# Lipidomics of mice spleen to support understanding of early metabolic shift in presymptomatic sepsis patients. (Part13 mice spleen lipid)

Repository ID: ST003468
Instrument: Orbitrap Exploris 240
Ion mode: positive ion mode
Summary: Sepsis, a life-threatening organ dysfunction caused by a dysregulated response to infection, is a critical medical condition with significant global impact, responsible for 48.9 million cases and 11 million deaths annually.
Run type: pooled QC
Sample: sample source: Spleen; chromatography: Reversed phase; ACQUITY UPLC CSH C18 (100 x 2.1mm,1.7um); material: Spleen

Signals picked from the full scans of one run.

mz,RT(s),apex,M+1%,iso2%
968.259,397,3.9e5,98,50
722.512,397,3.8e5,43,-
786.529,397,3.4e5,-,-
747.517,397,2.2e5,-,-
439.997,398,2.8e5,-,-
338.342,398,2.5e5,-,-
718.581,398,2.4e5,-,-
818.597,398,5.6e5,44,-
836.544,398,5.3e5,-,-
842.590,398,4.4e5,59,-
769.553,398,3.4e5,-,-
214.918,398,3.2e5,-,-
736.584,398,2.4e5,-,-
691.545,398,1.8e5,-,-
706.539,399,1.0e6,42,-
718.537,399,6.9e5,55,-
714.506,399,5.6e5,-,-
746.513,399,4.5e5,-,-
813.546,399,3.4e5,-,-
772.551,399,3.4e5,-,-
752.523,399,3.1e5,-,-
502.293,399,2.9e5,-,-
422.762,399,2.0e5,-,-
978.761,399,1.7e5,-,-
488.301,400,4.2e5,-,-
770.530,400,3.6e5,-,-
789.529,400,2.7e5,-,-
716.439,400,2.1e5,-,-
858.601,400,1.4e6,52,23
371.241,400,5.2e5,-,-
798.566,400,4.2e5,59,-
690.543,400,4.1e5,-,-
391.778,400,3.9e5,-,-
835.593,400,3.5e5,-,-
887.564,400,3.2e5,-,-
831.569,400,2.5e5,-,-
627.534,400,2.4e5,-,-
742.041,400,2.3e5,-,-
754.536,400,2.0e5,-,-
396.332,400,1.9e5,-,-
904.591,401,1.6e6,44,17
716.559,401,1.4e6,40,-
696.497,401,8.0e5,49,-
824.543,401,6.2e5,49,-
659.491,401,4.9e5,97,-
331.248,401,4.0e5,-,-
909.548,401,3.7e5,-,-
438.379,401,2.7e5,-,-
810.530,401,2.6e5,-,-
715.511,401,2.5e5,-,-
767.536,401,2.3e5,-,-
820.585,401,2.1e5,-,-
383.331,401,1.9e5,-,-
780.554,402,1.1e6,45,-
512.416,402,2.6e5,-,-
1000.269,402,2.5e5,92,-
1030.431,402,2.2e5,-,-
528.411,402,2.2e5,-,-
258.098,402,2.1e5,-,-
748.215,402,2.0e5,-,-
1081.818,402,1.6e6,-,-
730.030,402,1.2e6,73,-
802.491,402,9.3e5,46,-
203.086,402,7.0e5,-,-
388.254,402,2.9e5,-,-
520.333,402,2.3e5,-,-
452.395,402,2.2e5,-,-
816.542,402,2.1e5,-,-
832.508,402,1.8e5,-,-
704.514,403,7.4e5,-,-
521.328,403,2.0e5,-,-
413.241,403,1.8e5,-,-
1406.143,404,1.7e6,93,43
787.527,404,9.8e5,47,-
855.514,404,3.2e5,53,-
813.533,404,3.1e5,-,-
870.480,404,3.1e5,-,-
468.390,404,2.8e5,-,-
715.557,404,2.5e5,-,-
860.451,404,2.2e5,-,-
227.451,404,2.0e5,-,-
841.526,404,5.1e5,54,-
239.149,404,2.5e5,-,-
726.060,404,1.9e5,-,-
236.168,405,3.2e5,-,-
911.566,405,3.2e5,-,-
361.366,405,2.0e5,-,-
777.500,405,2.0e5,-,-
741.528,405,1.6e6,42,14
836.199,405,5.0e5,-,-
774.544,405,2.8e5,-,-
242.121,405,2.1e5,-,-
837.200,406,5.2e5,72,-
640.231,407,3.3e5,-,-
864.229,407,2.3e5,-,-
848.516,407,1.8e5,-,-
740.522,408,1.8e6,-,-
865.231,408,2.5e5,62,-
896.538,408,2.0e5,58,-
844.525,408,8.8e5,53,32
